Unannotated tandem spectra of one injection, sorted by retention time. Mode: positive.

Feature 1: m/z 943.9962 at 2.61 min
943.989 (100);
753.969 (10);
720.488 (8);
884.471 (7);
557.954 (6)

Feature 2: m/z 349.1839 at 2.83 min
349.182 (100);
347.179 (14);
157.900 (10);
274.070 (9);
142.089 (9);
192.945 (9);
227.060 (8);
291.930 (8);
341.244 (8);
323.982 (8);
148.125 (8);
237.056 (8);
289.304 (7);
194.130 (7)

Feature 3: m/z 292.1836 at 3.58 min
292.183 (100);
160.111 (9);
290.168 (9);
147.105 (7);
229.121 (5);
146.097 (4);
174.126 (4);
233.150 (3);
151.076 (3);
216.171 (2);
187.113 (2);
256.211 (2);
44.943 (2);
189.133 (2)

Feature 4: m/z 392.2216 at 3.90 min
392.218 (100);
390.205 (48);
373.201 (16);
342.197 (13);
117.040 (11);
259.085 (11);
349.332 (10);
317.179 (10);
245.085 (10);
231.185 (10);
285.199 (10);
245.112 (9);
161.095 (9);
290.192 (9)

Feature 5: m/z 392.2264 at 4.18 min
392.227 (100);
374.213 (28);
161.094 (21);
342.186 (21);
117.069 (11);
180.087 (10);
159.086 (9);
129.071 (9);
315.161 (9);
105.066 (9);
291.162 (8);
140.052 (8);
166.068 (7);
227.140 (7)

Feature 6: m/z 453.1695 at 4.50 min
453.166 (100);
168.060 (8);
135.049 (7);
197.114 (6);
224.838 (6);
209.057 (6);
233.910 (6);
281.143 (5);
194.905 (5);
273.128 (5);
389.247 (5);
228.120 (5);
317.899 (5);
344.188 (5)

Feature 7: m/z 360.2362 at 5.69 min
360.236 (100);
158.963 (12);
329.213 (8);
358.204 (6);
309.167 (6);
240.933 (6);
285.145 (5);
112.019 (5);
296.042 (5);
352.083 (5);
190.966 (5);
270.985 (5);
281.237 (5);
101.003 (4)

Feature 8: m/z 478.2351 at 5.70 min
478.235 (100);
476.305 (12);
417.809 (11);
401.308 (10);
381.920 (10);
344.177 (9);
188.129 (8);
272.948 (8);
392.884 (8);
476.353 (8);
389.982 (7);
427.276 (7);
129.069 (7);
420.315 (7)

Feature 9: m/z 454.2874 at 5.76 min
116.073 (100);
424.222 (87);
426.229 (68);
158.084 (61);
238.993 (60);
180.085 (59);
183.032 (59);
425.239 (59);
451.301 (57);
109.111 (49);
154.043 (48);
189.127 (48);
155.028 (47);
252.126 (47)

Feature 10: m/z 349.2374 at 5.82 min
349.233 (100);
347.218 (13);
347.176 (10);
281.160 (10);
338.130 (10);
257.115 (9);
159.123 (9);
233.186 (8);
258.134 (8);
167.135 (7);
334.221 (7);
301.212 (7);
109.067 (7);
241.876 (7)

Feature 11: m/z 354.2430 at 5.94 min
354.243 (100);
352.227 (23);
310.975 (10);
177.162 (9);
201.111 (8);
160.041 (8);
212.200 (8);
337.240 (7);
308.146 (7);
248.166 (7);
123.120 (7);
275.152 (7);
189.163 (7);
266.151 (7)

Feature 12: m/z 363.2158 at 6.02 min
363.214 (100);
158.962 (12);
361.238 (11);
360.238 (9);
310.095 (7);
291.210 (6);
125.063 (6);
140.058 (6);
299.036 (5);
271.201 (5);
175.144 (5);
279.201 (5);
360.313 (5);
192.114 (5)

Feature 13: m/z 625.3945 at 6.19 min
625.392 (100);
424.889 (13);
527.763 (10);
553.298 (8);
412.226 (8);
516.974 (8);
377.374 (8);
420.270 (8);
555.371 (8);
260.115 (8);
467.347 (8);
184.070 (8);
245.112 (8);
333.200 (8)

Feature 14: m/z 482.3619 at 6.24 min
482.360 (100);
184.076 (30);
104.108 (27);
166.064 (18);
430.226 (13);
217.057 (13);
317.130 (12);
465.254 (12);
195.038 (12);
465.168 (12);
131.080 (11);
395.179 (11);
438.314 (11);
177.127 (11)

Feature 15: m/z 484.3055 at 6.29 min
484.304 (100);
482.361 (37);
404.263 (12);
147.122 (6);
358.223 (6);
249.987 (6);
340.046 (6);
471.334 (6);
290.202 (5);
415.193 (5);
465.748 (5);
233.186 (5);
360.261 (5);
223.148 (5)

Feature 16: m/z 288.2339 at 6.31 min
288.232 (100);
286.310 (36);
152.106 (14);
166.123 (7);
220.931 (6);
118.879 (5);
123.117 (4);
119.079 (4);
195.049 (4);
110.065 (4);
190.158 (4);
244.135 (4);
257.080 (4);
107.087 (3)

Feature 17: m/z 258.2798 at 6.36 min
258.278 (100);
256.265 (15);
256.303 (13);
235.148 (12);
228.063 (10);
132.077 (10);
165.161 (9);
211.117 (9);
177.013 (8);
244.135 (8);
238.080 (8);
163.147 (7);
166.069 (7);
97.068 (7)

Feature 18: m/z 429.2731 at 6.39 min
429.272 (100);
226.953 (11);
315.233 (6);
171.111 (5);
413.300 (5);
283.075 (5);
266.742 (4);
349.295 (4);
253.198 (4);
309.671 (4);
174.102 (4);
211.143 (4);
409.257 (4);
119.081 (4)

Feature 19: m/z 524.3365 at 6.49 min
524.334 (100);
382.235 (10);
506.321 (8);
383.238 (5);
507.327 (4);
427.280 (3);
508.348 (3);
427.333 (2);
379.260 (2);
445.292 (2);
175.080 (2);
428.282 (2);
359.250 (2);
426.248 (1)

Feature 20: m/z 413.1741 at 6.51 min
413.172 (100);
243.116 (47);
244.122 (14);
165.070 (13);
169.046 (6);
411.327 (6);
371.164 (5);
200.082 (5);
381.305 (5);
378.215 (5);
410.247 (5);
411.250 (4);
380.215 (4);
407.825 (4)

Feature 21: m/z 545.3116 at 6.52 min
545.308 (100);
467.271 (33);
313.268 (14);
458.198 (13);
485.291 (13);
502.353 (13);
440.091 (12);
497.143 (12);
465.959 (11);
514.732 (11);
242.911 (11);
341.159 (11);
413.265 (10);
479.128 (10)

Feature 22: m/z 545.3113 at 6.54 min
545.310 (100);
467.271 (7);
390.218 (4);
273.066 (4);
177.162 (3);
151.112 (3);
419.244 (3);
347.155 (3);
264.886 (3);
364.154 (3);
409.209 (3);
463.218 (3);
512.303 (3);
152.078 (3)

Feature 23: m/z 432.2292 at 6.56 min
432.227 (100);
430.273 (7);
429.274 (7);
158.968 (4);
226.951 (4);
323.243 (3);
287.202 (3);
415.305 (3);
308.313 (2);
269.171 (2);
161.136 (2);
177.130 (2);
313.269 (2);
370.233 (2)

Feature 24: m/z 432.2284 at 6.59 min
432.226 (100);
429.276 (23);
430.277 (22);
226.948 (7);
145.106 (6);
177.130 (6);
345.208 (5);
346.018 (5);
159.081 (5);
315.253 (5);
333.222 (5);
402.677 (5);
129.071 (5);
227.147 (4)

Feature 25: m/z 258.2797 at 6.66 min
258.279 (100);
256.299 (40);
256.262 (11);
216.930 (7);
199.941 (7);
243.047 (7);
246.151 (6);
111.116 (6);
165.185 (6);
155.109 (6);
201.097 (6);
112.984 (6);
133.099 (6);
160.122 (6)

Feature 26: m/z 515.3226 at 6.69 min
515.321 (100);
513.328 (73);
416.274 (19);
417.279 (14);
428.239 (9);
146.052 (8);
373.268 (7);
476.961 (7);
471.267 (6);
512.837 (6);
243.946 (6);
203.066 (6);
417.322 (5);
481.252 (5)

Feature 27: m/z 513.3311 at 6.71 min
513.330 (100);
416.276 (25);
226.953 (8);
334.193 (6);
454.534 (6);
511.290 (6);
119.085 (6);
242.933 (6);
326.675 (6);
318.802 (6);
333.200 (6);
417.282 (6);
342.739 (6);
306.892 (5)

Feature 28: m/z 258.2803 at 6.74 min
258.279 (100);
256.299 (44);
207.175 (15);
91.067 (9);
236.125 (9);
97.103 (8);
244.903 (8);
95.087 (8);
121.074 (7);
240.284 (7);
165.160 (7);
183.210 (7);
190.169 (7);
147.111 (6)

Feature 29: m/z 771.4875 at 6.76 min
771.487 (100);
226.949 (8);
313.271 (6);
337.088 (4);
263.941 (4);
768.411 (4);
235.093 (4);
623.623 (4);
686.385 (4);
149.101 (3);
430.925 (3);
727.112 (3);
406.199 (3);
419.202 (3)

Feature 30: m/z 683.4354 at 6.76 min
683.432 (100);
313.278 (9);
497.312 (9);
425.361 (8);
571.490 (8);
179.077 (7);
380.835 (7);
465.216 (7);
348.229 (7);
171.059 (7);
224.125 (7);
309.212 (7);
585.361 (7);
622.396 (7)

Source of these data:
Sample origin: Cyanobacteria
Mass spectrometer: maXis
Preparation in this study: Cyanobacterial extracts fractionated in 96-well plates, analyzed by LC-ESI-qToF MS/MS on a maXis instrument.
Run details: method: LC-ESI-qToF MS/MS, maXis
Study: Cyanobacteria
MassIVE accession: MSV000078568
